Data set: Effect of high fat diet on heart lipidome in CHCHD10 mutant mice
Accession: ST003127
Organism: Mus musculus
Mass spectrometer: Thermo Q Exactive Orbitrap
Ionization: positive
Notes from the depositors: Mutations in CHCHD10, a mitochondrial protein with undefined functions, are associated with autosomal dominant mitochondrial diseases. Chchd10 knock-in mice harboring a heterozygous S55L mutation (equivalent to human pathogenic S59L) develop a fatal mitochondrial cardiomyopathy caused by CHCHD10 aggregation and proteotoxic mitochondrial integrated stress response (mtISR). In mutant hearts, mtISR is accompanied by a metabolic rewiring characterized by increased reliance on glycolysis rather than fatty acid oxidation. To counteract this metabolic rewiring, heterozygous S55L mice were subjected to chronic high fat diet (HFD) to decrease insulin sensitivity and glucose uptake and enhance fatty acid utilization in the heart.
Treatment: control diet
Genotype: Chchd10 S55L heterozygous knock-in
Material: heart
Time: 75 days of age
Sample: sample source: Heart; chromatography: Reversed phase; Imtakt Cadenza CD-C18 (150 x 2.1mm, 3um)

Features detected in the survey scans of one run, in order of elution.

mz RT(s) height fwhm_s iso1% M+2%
812.499 1069 2.0e6 8 59 -
875.660 1069 1.7e6 9 72 -
860.542 1069 1.6e6 13 - -
780.633 1070 1.2e6 8 - -
764.554 1071 1.2e6 6 - -
807.604 1071 1.2e6 7 - -
817.592 1071 8.3e5 6 - -
754.539 1072 3.2e6 7 62 -
591.533 1072 1.9e6 9 - -
832.585 1073 2.5e6 13 75 -
625.519 1078 4.0e6 10 39 -
858.586 1079 3.7e6 17 - -
924.599 1079 3.0e6 10 - -
911.563 1079 2.9e6 13 56 -
819.573 1079 1.5e6 7 - -
872.552 1080 4.7e6 17 49 -
536.165 1082 4.5e6 10 39 24
788.515 1082 3.2e6 11 - -
800.555 1082 2.2e6 8 61 -
780.591 1083 3.7e6 10 54 -
692.523 1083 2.3e6 13 - -
570.547 1084 3.4e6 8 36 -
733.547 1085 2.6e6 7 - -
651.533 1085 2.2e6 8 - -
577.519 1085 1.7e6 9 - -
814.530 1086 3.3e6 7 46 -
796.525 1086 1.2e6 6 - -
844.617 1087 1.2e6 5 - -
532.411 1087 6.5e5 8 - -
580.493 1087 4.4e5 5 - -
806.604 1088 4.2e6 9 56 -
767.576 1088 3.7e6 15 - -
704.520 1088 1.6e6 9 - -
718.532 1088 1.3e6 11 - -
807.570 1088 9.6e5 13 - -
732.550 1088 8.4e5 8 - -
862.559 1088 7.7e5 5 - -
886.627 1088 7.2e5 6 - -
628.536 1088 4.3e5 6 - -
848.613 1090 3.8e6 10 61 -
863.629 1090 3.0e6 24 41 -
762.482 1090 1.2e6 5 - -
782.601 1090 1.1e6 11 - -
719.604 1090 1.1e6 6 - -
825.645 1090 8.8e5 8 - -
508.581 1091 4.6e6 10 49 -
730.539 1091 3.7e6 10 - -
583.508 1091 3.5e6 8 36 -
674.512 1091 2.0e6 9 - -
484.282 1091 1.5e6 7 - -
502.292 1091 1.1e6 7 - -
762.539 1092 5.1e6 13 - -
780.553 1092 5.0e6 11 57 -
361.273 1092 1.8e6 6 - -
764.551 1092 1.0e6 6 - -
613.518 1092 5.1e5 7 - -
745.561 1093 9.5e5 9 - -
609.523 1094 2.6e6 10 - -
758.623 1094 2.3e6 7 - -
643.565 1095 7.8e5 8 - -
530.541 1099 2.3e6 10 - -
495.525 1099 2.0e6 3 - -
512.531 1100 4.7e6 8 - -
734.607 1103 2.2e6 8 - -
655.566 1104 3.4e6 6 - -
848.555 1104 2.6e6 8 - -
900.595 1106 2.0e6 8 - -
858.596 1107 2.3e6 5 - -
770.560 1109 4.3e6 11 - -
822.628 1109 2.5e6 14 - -
369.352 1109 2.2e6 9 - -
1087.735 1110 2.9e6 7 - -
706.574 1110 2.6e6 9 - -
830.506 1111 2.5e6 7 - -
879.656 1111 2.2e6 6 - -
794.636 1111 1.5e6 5 - -
893.671 1112 4.1e6 9 67 -
631.565 1115 4.5e6 14 34 -
908.620 1115 3.6e6 11 - -
809.648 1117 4.6e6 13 - -
738.541 1121 3.5e6 11 - -
606.553 1122 3.9e6 14 - -
768.587 1124 3.3e6 7 - -
816.574 1124 3.0e6 11 - -
383.330 1124 9.2e5 11 - -
802.572 1125 4.6e6 9 - -
702.547 1125 3.9e6 8 - -
729.562 1125 2.8e6 8 - -
372.319 1125 8.0e5 15 - -
824.554 1126 5.8e6 15 54 -
609.524 1126 1.6e6 6 - -
799.603 1127 3.2e6 7 - -
743.537 1127 1.7e6 6 - -
728.556 1129 5.1e6 10 - -
772.524 1129 3.4e6 8 - -
703.543 1129 1.2e6 9 - -
826.622 1130 5.1e6 8 - -
756.550 1130 2.8e6 8 74 -
888.646 1130 2.4e6 7 - -
682.538 1131 3.8e6 9 40 -
740.522 1131 3.0e6 7 33 -
783.573 1131 2.7e6 6 - -
785.587 1132 2.2e6 14 - -
806.603 1132 1.4e6 11 - -
531.548 1132 1.4e6 8 - -
806.510 1134 2.8e6 11 69 -
869.670 1135 5.9e6 10 78 -
855.657 1135 2.9e6 11 - -
764.559 1138 3.6e6 9 - -
657.579 1138 2.6e6 5 - -
653.549 1138 1.8e6 10 - -
1048.822 1138 1.7e6 7 - -
341.304 1138 7.7e5 7 - -
632.523 1138 6.8e5 11 - -
791.612 1139 4.1e6 11 - -
934.635 1139 1.8e6 7 - -
823.638 1140 5.8e6 18 - -
773.588 1140 3.2e6 11 - -
765.562 1141 2.2e6 5 - -
787.678 1141 2.0e6 21 - -
721.583 1141 1.4e6 7 - -
858.597 1142 4.1e6 14 57 -
785.588 1142 1.8e6 7 - -
850.571 1143 2.3e6 7 56 -
669.334 1143 6.3e5 10 - -
846.596 1145 1.4e6 6 - -
767.574 1145 8.8e5 17 - -
728.600 1145 8.7e5 7 - -
792.625 1147 5.9e6 8 46 -
772.580 1147 5.3e6 14 - -
866.587 1147 2.2e6 14 46 -
783.637 1147 1.2e6 8 - -
797.654 1148 4.9e6 10 59 11
744.661 1148 1.6e6 9 - -
745.644 1148 1.2e6 8 - -
840.572 1148 1.0e6 9 - -
845.674 1149 4.5e6 10 56 -
829.677 1149 1.6e6 11 - -
764.616 1149 1.3e6 8 73 -
808.620 1149 1.2e6 17 - -
782.512 1150 2.4e6 11 56 -
708.556 1150 1.0e6 6 - -
831.655 1151 1.7e6 10 55 -
385.273 1151 1.3e6 8 - -
790.563 1151 1.3e6 16 - -
635.538 1153 3.0e6 9 53 -
508.282 1153 1.2e6 9 - -
611.540 1153 1.1e6 9 - -
755.567 1154 4.2e6 10 - -
714.543 1154 1.9e6 11 55 -
877.677 1154 1.5e6 8 - -
522.597 1154 1.4e6 11 - -
547.472 1154 1.3e6 8 - -
285.242 1154 3.5e5 9 - -
774.543 1155 2.7e6 10 61 -
1004.795 1155 2.3e6 10 74 -
727.548 1155 2.1e6 11 - -
842.588 1155 1.4e6 11 60 -
526.292 1155 1.1e6 6 - -
388.341 1155 9.9e5 8 - -
392.292 1155 4.2e5 5 - -
878.681 1156 1.6e6 10 - -
814.515 1156 1.4e6 5 - -
550.628 1156 1.0e6 7 - -
391.284 1156 8.5e5 6 - -
888.646 1157 5.4e6 8 56 -
523.601 1157 7.8e5 8 - -
742.573 1157 6.8e5 13 - -
684.555 1158 2.4e6 12 - -
768.583 1158 1.8e6 9 - -
591.498 1158 1.2e6 14 - -
848.650 1158 9.8e5 12 - -
613.480 1158 7.5e5 10 - -
573.487 1160 2.1e6 15 - -
774.628 1160 1.9e6 6 - -
685.558 1160 1.8e6 9 - -
586.521 1160 1.1e6 8 - -
311.257 1160 8.2e5 10 - -
771.607 1161 5.2e6 8 - -
609.527 1161 4.5e6 16 - -
876.586 1161 1.5e6 9 - -
868.602 1162 9.6e5 23 - -
337.273 1163 5.1e6 18 17 -
812.678 1163 1.7e6 9 - -
1161.732 1163 1.2e6 12 - -
884.614 1163 9.4e5 10 - -
574.491 1163 7.9e5 9 - -
804.626 1164 4.5e6 12 32 -
895.691 1164 3.3e6 9 66 -
813.538 1164 1.7e6 7 - -
690.577 1164 1.6e6 8 - -
1178.761 1164 1.4e6 10 62 -
805.593 1164 1.2e6 5 - -
812.716 1164 1.1e6 7 - -
748.583 1164 9.1e5 10 - -
843.649 1164 3.8e5 9 - -
764.559 1165 3.8e6 6 65 -
881.674 1165 1.1e6 6 - -
610.530 1165 1.1e6 14 - -
720.553 1165 6.0e5 10 - -
776.610 1166 8.4e5 12 - -
706.538 1166 7.5e5 6 - -
339.289 1166 6.9e5 16 - -
832.521 1168 3.6e6 9 42 17
871.686 1168 8.6e5 5 - -
629.549 1169 3.4e6 9 44 -
742.611 1169 1.8e6 9 50 -
633.580 1169 1.3e6 10 - -
846.634 1169 1.1e6 5 - -
372.318 1169 1.0e6 15 - -
893.611 1169 8.3e5 5 - -
632.524 1169 6.2e5 17 - -
876.645 1170 3.8e6 8 58 -
524.576 1170 2.9e6 9 35 -
531.407 1170 2.7e6 35 30 -
758.603 1170 1.1e6 6 - -
808.522 1170 1.0e6 6 - -
910.636 1171 8.2e5 10 - -
716.596 1172 1.7e6 13 49 -
639.496 1172 1.2e6 5 - -
655.468 1172 9.5e5 5 - -
759.575 1173 4.6e6 12 - -
960.768 1173 2.9e6 8 75 -
724.524 1173 2.7e6 7 - -
810.633 1173 1.0e6 14 - -
747.636 1173 9.4e5 6 - -
849.272 1173 9.3e5 5 - -
848.270 1173 9.2e5 5 - -
738.582 1173 8.4e5 7 - -
484.281 1173 7.4e5 6 - -
617.512 1175 4.4e6 8 35 -
736.543 1175 4.0e6 7 63 -
723.509 1175 3.9e6 8 - -
918.684 1175 2.9e6 7 71 -
748.561 1175 2.3e6 7 - -
708.510 1175 2.1e6 5 46 -
685.436 1175 1.5e6 6 - -
705.549 1175 1.3e6 5 - -
707.490 1175 1.3e6 5 - -
730.562 1176 1.9e6 7 - -
607.391 1176 1.8e6 7 - -
611.539 1176 1.5e6 13 - -
474.402 1176 1.3e6 11 - -
392.290 1176 3.9e5 7 - -
490.425 1178 2.9e6 7 - -
473.398 1179 2.7e6 13 - -
826.572 1181 5.1e6 20 57 -
788.496 1183 5.5e6 11 - -
540.534 1183 7.9e5 9 - -
763.644 1185 2.0e6 7 - -
678.544 1185 1.5e6 7 - -
822.634 1186 4.6e6 18 64 -
844.605 1186 2.7e6 17 83 -
625.518 1188 1.2e6 12 - -
846.665 1188 8.1e5 8 - -
790.566 1189 2.6e6 7 - -
767.578 1189 1.7e6 14 - -
755.578 1191 5.6e6 13 31 -
818.561 1191 4.1e6 12 48 -
790.578 1191 3.5e6 7 63 -
655.564 1191 1.8e6 9 60 -
610.183 1191 1.1e6 22 - -
587.538 1191 9.0e5 6 - -
532.439 1192 5.6e6 9 29 -
734.604 1192 2.8e6 10 46 -
842.564 1192 1.7e6 9 - -
868.604 1192 1.3e6 8 62 25
745.620 1192 1.1e6 16 - -
771.634 1192 1.0e6 6 - -
828.573 1192 7.8e5 9 - -
750.539 1193 3.4e6 9 39 -
916.744 1193 3.4e6 8 44 21
534.524 1193 9.9e5 7 - -
313.273 1193 9.1e5 7 - -
679.469 1193 5.7e5 7 - -
833.650 1194 3.0e6 20 55 -
610.624 1194 2.9e6 9 38 -
1074.062 1194 2.8e6 7 86 -
1096.042 1194 1.2e6 7 88 -
596.608 1194 1.2e6 10 - -
641.514 1194 1.1e6 8 - -
552.534 1194 6.5e5 8 - -
873.687 1194 6.4e5 9 - -
803.573 1194 4.7e5 10 - -
596.524 1194 2.7e5 13 - -
559.516 1195 4.5e6 10 31 -
852.586 1195 4.1e6 10 49 24
575.490 1195 1.9e6 8 - -
282.278 1195 1.5e6 8 - -
766.535 1195 1.1e6 13 - -
846.636 1195 1.0e6 6 - -
810.632 1195 8.0e5 7 - -
858.669 1195 5.4e5 13 - -
281.294 1195 5.3e5 9 - -
876.644 1196 1.7e6 10 58 -
663.496 1196 1.5e6 8 33 -
581.572 1196 1.5e6 9 42 -
689.510 1196 1.3e6 8 45 -
582.594 1196 1.1e6 10 - -
537.501 1196 8.3e5 7 - -
705.485 1196 7.8e5 8 - -
793.651 1196 6.7e5 9 - -
667.527 1196 5.8e5 5 - -
904.599 1196 5.6e5 6 - -
724.563 1198 1.3e6 8 40 -
665.510 1198 5.2e5 13 - -
597.612 1198 5.0e5 9 - -
824.555 1198 2.8e5 9 - -
804.589 1199 4.7e6 9 52 -
872.685 1199 9.3e5 13 - -
895.573 1199 7.1e5 8 - -
922.594 1199 6.5e5 6 - -
767.539 1199 5.0e5 15 - -
847.639 1199 4.3e5 8 - -
969.736 1199 3.9e5 9 - -
844.643 1200 3.9e6 9 51 -
830.564 1200 1.5e6 8 57 -
780.626 1200 9.7e5 10 - -
798.538 1200 3.9e5 8 - -
622.540 1201 7.0e5 10 - -
637.555 1201 5.1e5 10 - -
491.429 1201 4.5e5 3 - -
676.526 1201 3.4e5 9 - -
482.404 1201 3.2e5 13 - -
1155.800 1202 2.4e6 8 83 42
874.666 1202 1.7e6 10 57 -
578.550 1202 1.7e6 8 48 -
835.602 1202 1.6e6 38 - -
742.536 1202 1.5e6 9 54 -
775.604 1202 1.5e6 24 - -
560.539 1202 1.4e6 8 51 -
792.589 1202 9.2e5 17 - -
816.528 1202 7.9e5 7 - -
710.569 1202 7.4e5 12 71 -
1177.780 1202 7.3e5 8 74 -
822.537 1202 5.2e5 7 - -
769.588 1202 3.7e5 15 - -
890.662 1203 4.4e6 9 58 -
784.583 1203 4.4e6 15 55 -
731.576 1203 2.7e6 10 29 -
704.594 1203 1.7e6 10 45 -
540.533 1203 1.1e6 7 34 -
806.566 1203 1.0e6 23 - -
735.572 1203 8.8e5 32 - -
757.625 1203 8.7e5 12 50 -
579.534 1203 7.0e5 6 - -
670.560 1203 6.6e5 16 - -
848.613 1203 5.6e5 25 - -
823.602 1204 2.7e6 29 - -
794.610 1204 1.2e6 12 - -
797.621 1204 8.3e5 16 - -
1180.775 1204 7.0e5 20 73 -
608.525 1204 7.0e5 13 54 -
730.609 1204 6.0e5 17 - -
599.503 1206 2.1e6 19 34 -
793.615 1206 1.4e6 12 - -
784.525 1207 3.0e6 10 44 24
847.690 1207 1.8e6 8 45 18
1163.749 1207 7.3e5 17 61 -
338.277 1207 4.8e5 8 - -
848.651 1208 4.1e6 9 50 -
790.535 1208 1.2e6 16 - -
1134.788 1208 6.9e5 13 72 -
655.566 1208 5.5e5 7 - -
731.608 1208 4.6e5 19 - -
690.542 1208 4.1e5 6 - -
834.538 1209 5.1e5 10 - -
671.564 1209 4.2e5 12 - -
818.563 1210 2.1e6 12 - -
337.273 1210 1.8e6 12 - -
1192.775 1210 8.1e5 10 - -
932.702 1210 7.1e5 8 - -
723.511 1210 3.6e5 12 - -
766.575 1211 3.1e6 12 53 -
716.557 1211 1.5e6 9 41 -
878.661 1211 1.5e6 16 46 -
819.643 1211 1.1e6 12 - -
886.627 1211 1.0e6 9 59 -
791.538 1211 6.6e5 19 - -
860.613 1211 6.1e5 7 - -
846.667 1211 5.9e5 15 - -
614.554 1211 4.3e5 7 - -
775.545 1211 3.9e5 19 - -
836.546 1211 3.6e5 17 - -
872.716 1213 1.6e6 9 76 30
1108.771 1213 6.1e5 8 69 -
798.537 1213 3.1e5 7 - -
558.509 1214 1.9e6 10 - -
799.604 1214 1.7e6 10 - -
523.472 1214 1.6e6 9 33 -
783.631 1214 1.3e6 8 51 -
700.563 1214 1.2e6 10 55 -
559.512 1214 1.1e6 7 - -
579.438 1214 6.5e5 8 - -
551.631 1214 3.7e5 17 - -
563.550 1214 3.7e5 12 - -
879.603 1214 3.7e5 12 - -
805.678 1215 4.5e6 10 48 12
639.495 1215 4.2e6 8 48 -
617.513 1215 2.0e6 8 49 -
